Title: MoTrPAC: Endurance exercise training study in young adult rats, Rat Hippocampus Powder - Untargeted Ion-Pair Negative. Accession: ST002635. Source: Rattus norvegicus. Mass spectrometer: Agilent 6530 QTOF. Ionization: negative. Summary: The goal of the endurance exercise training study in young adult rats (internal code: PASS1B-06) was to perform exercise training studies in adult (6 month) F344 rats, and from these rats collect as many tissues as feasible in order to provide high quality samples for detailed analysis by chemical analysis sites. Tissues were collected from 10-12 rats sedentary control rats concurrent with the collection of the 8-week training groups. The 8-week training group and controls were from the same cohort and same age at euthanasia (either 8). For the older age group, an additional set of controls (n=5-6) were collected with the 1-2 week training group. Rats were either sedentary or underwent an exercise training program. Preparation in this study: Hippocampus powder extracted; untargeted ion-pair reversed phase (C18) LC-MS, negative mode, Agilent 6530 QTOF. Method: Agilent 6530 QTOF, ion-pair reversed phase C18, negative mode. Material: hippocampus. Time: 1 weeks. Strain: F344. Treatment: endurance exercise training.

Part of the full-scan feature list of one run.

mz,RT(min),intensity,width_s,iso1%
112.988,5.69,3.0e3,10,-
351.057,5.69,2.2e3,9,17
422.927,5.69,1.9e3,20,45
401.954,5.69,1.9e3,12,-
895.983,5.69,1.3e3,9,48
897.993,5.69,1.1e3,9,53
99.009,5.71,2.3e3,8,-
723.976,5.71,1.8e3,8,-
541.039,5.71,1.1e3,4,-
129.020,5.72,3.9e3,8,-
647.136,5.72,3.2e3,7,26
738.201,5.72,2.6e3,6,-
57.035,5.72,1.5e3,16,-
111.009,5.72,1.5e3,7,-
721.964,5.72,1.4e3,11,-
699.039,5.72,1.2e3,9,-
506.091,5.72,1.2e3,5,-
563.019,5.72,1.1e3,9,-
645.121,5.74,1.6e3,10,43
1109.306,5.74,1.3e3,7,72
491.025,5.74,1.1e3,8,-
145.014,5.74,1.1e3,6,-
516.008,5.76,2.1e3,10,-
471.105,5.76,1.7e3,8,-
462.032,5.76,1.5e3,9,-
141.017,5.76,1.3e3,8,-
531.127,5.76,1.0e3,7,-
174.015,5.77,1.6e3,14,-
690.022,5.79,1.5e3,10,58
196.028,5.82,2.5e3,8,-
367.053,5.84,1.6e3,6,-
957.973,5.84,1.1e3,12,-
209.030,5.87,4.2e3,9,-
505.135,5.87,2.0e3,4,-
484.130,5.87,1.5e3,4,-
147.030,5.89,3.9e3,7,-
671.123,5.89,2.7e3,4,-
1023.977,5.89,2.6e3,19,28
535.028,5.89,1.9e3,4,-
59.014,5.89,1.8e3,5,-
540.119,5.89,1.6e3,4,-
390.102,5.89,1.5e3,4,-
553.037,5.89,1.3e3,4,-
504.097,5.89,1.0e3,4,-
429.058,5.91,3.9e3,5,-
87.009,5.91,2.9e3,7,-
738.162,5.91,2.3e3,4,-
310.202,5.91,2.2e3,4,-
1135.335,5.91,1.8e3,7,50
966.002,5.91,1.1e3,13,-
437.068,5.91,1.1e3,4,-
491.094,5.91,1.1e3,5,-
401.058,5.92,1.3e3,8,-
504.052,5.94,3.2e3,4,-
800.003,5.94,3.1e3,9,-
484.091,5.94,1.6e3,6,-
835.929,5.94,1.6e3,3,-
343.020,5.94,1.5e3,3,-
801.975,5.94,1.4e3,3,-
625.011,5.94,1.4e3,7,-
897.981,5.94,1.4e3,8,-
564.776,5.94,1.4e3,5,-
298.024,5.94,1.1e3,7,-
989.279,5.94,1.0e3,6,-
888.631,5.96,4.0e3,4,-
414.859,5.96,3.4e3,5,-
820.964,5.96,2.2e3,6,-
444.820,5.96,2.1e3,4,-
1017.969,5.96,2.0e3,7,32
602.030,5.96,1.9e3,4,-
759.724,5.96,1.7e3,5,-
857.703,5.96,1.5e3,4,-
684.829,5.97,4.3e3,4,-
512.834,5.97,3.5e3,4,-
790.653,5.97,2.2e3,4,-
782.808,5.97,1.8e3,3,-
610.812,5.97,1.8e3,4,-
446.821,5.97,1.5e3,5,-
196.951,5.97,1.4e3,5,-
778.021,5.97,1.3e3,6,-
294.928,5.97,1.3e3,5,-
986.606,5.97,1.2e3,4,-
635.771,5.97,1.1e3,6,-
490.882,5.97,1.0e3,4,-
510.860,5.99,3.5e3,6,-
608.835,5.99,1.7e3,6,-
828.748,5.99,1.4e3,7,-
486.042,5.99,1.0e3,6,-
544.796,5.99,1.0e3,7,-
618.163,6.01,4.2e3,5,23
716.138,6.01,3.8e3,4,-
388.066,6.01,2.0e3,7,-
590.095,6.01,1.8e3,5,-
934.074,6.01,1.2e3,4,-
762.733,6.01,1.0e3,10,-
314.905,6.02,4.2e3,10,-
836.096,6.02,2.4e3,4,-
428.848,6.02,2.2e3,11,-
216.928,6.02,2.0e3,10,-
826.770,6.02,1.0e3,5,-
842.737,6.04,4.9e3,7,-
728.795,6.04,2.2e3,7,-
630.818,6.06,4.9e3,9,-
956.678,6.06,1.9e3,8,-
646.784,6.07,3.2e3,7,-
434.864,6.07,2.2e3,11,-
702.024,6.07,1.1e3,8,-
336.888,6.07,1.0e3,11,-
750.778,6.09,2.2e3,7,-
548.809,6.09,1.1e3,10,-
962.696,6.11,1.3e3,9,-
124.992,6.12,3.1e3,5,-
864.718,6.12,2.0e3,9,-
652.801,6.12,1.6e3,9,-
766.743,6.12,1.3e3,7,-
848.752,6.12,1.3e3,9,-
553.138,6.12,1.1e3,5,-
135.895,6.14,2.2e3,16,-
611.144,6.14,1.3e3,14,-
574.935,6.17,2.9e3,7,-
906.811,6.17,1.1e3,6,-
1017.970,6.19,2.9e3,3,-
808.836,6.19,1.4e3,6,-
688.876,6.19,1.3e3,7,-
716.872,6.19,1.2e3,7,-
436.942,6.19,1.1e3,8,-
928.796,6.19,1.1e3,7,-
476.958,6.21,2.8e3,7,-
694.894,6.21,2.3e3,8,-
596.915,6.21,1.9e3,7,-
970.888,6.21,1.5e3,12,22
153.868,6.21,1.2e3,14,-
590.901,6.21,1.1e3,6,-
710.860,6.21,1.1e3,7,-
492.926,6.21,1.0e3,4,-
736.986,6.22,3.9e3,6,-
856.946,6.22,3.3e3,7,20
356.999,6.22,2.6e3,7,16
814.854,6.22,1.7e3,6,-
716.877,6.22,1.4e3,9,-
878.929,6.22,1.3e3,9,-
872.911,6.22,1.3e3,15,-
1138.955,6.22,1.1e3,15,-
758.970,6.24,3.2e3,15,-
976.904,6.24,1.4e3,8,-
378.981,6.24,1.3e3,11,-
155.866,6.24,1.1e3,14,-
485.098,6.24,1.1e3,5,-
779.080,6.26,2.7e3,7,27
1181.051,6.26,1.5e3,11,35
456.011,6.26,1.4e3,15,-
1040.979,6.26,1.4e3,12,-
1132.938,6.26,1.2e3,13,-
1061.092,6.27,4.6e3,9,35
541.034,6.27,3.7e3,14,19
921.023,6.27,3.3e3,12,26
654.977,6.27,1.7e3,10,-
823.046,6.27,1.5e3,11,-
774.935,6.27,1.1e3,14,-
523.100,6.27,1.1e3,5,-
660.993,6.29,2.2e3,14,-
1083.074,6.29,2.0e3,11,43
915.004,6.29,1.5e3,8,-
1034.970,6.29,1.1e3,15,37
1018.997,6.34,2.3e3,12,-
899.040,6.34,2.1e3,13,31
850.930,6.34,1.8e3,14,-
1012.983,6.34,1.4e3,13,-
358.947,6.34,1.2e3,7,-
752.953,6.36,1.7e3,6,-
803.070,6.36,1.0e3,10,-
1011.030,6.37,3.9e3,15,-
243.968,6.42,1.8e3,11,-
328.937,6.49,1.5e3,11,-
406.317,6.52,2.3e3,8,-
419.048,6.54,2.7e3,7,-
389.039,6.54,1.3e3,9,-
425.066,6.54,1.1e3,7,-
89.025,6.57,4.3e3,12,-
489.042,6.57,3.4e3,10,20
579.072,6.57,2.9e3,10,-
831.071,6.57,1.4e3,7,-
771.051,6.57,1.3e3,5,-
426.992,6.57,1.2e3,7,-
853.054,6.57,1.1e3,7,-
525.072,6.59,2.6e3,8,-
483.049,6.59,2.3e3,6,-
801.063,6.59,1.7e3,10,-
639.010,6.59,1.6e3,11,-
823.046,6.59,1.4e3,8,-
289.032,6.59,1.3e3,10,-
669.014,6.59,1.2e3,10,-
358.948,6.60,3.2e3,5,-
541.036,6.60,2.6e3,10,-
371.036,6.60,2.4e3,9,-
511.023,6.60,1.6e3,3,-
1037.930,6.60,1.6e3,16,-
547.054,6.60,1.4e3,8,-
601.054,6.60,1.3e3,9,-
319.044,6.60,1.2e3,10,-
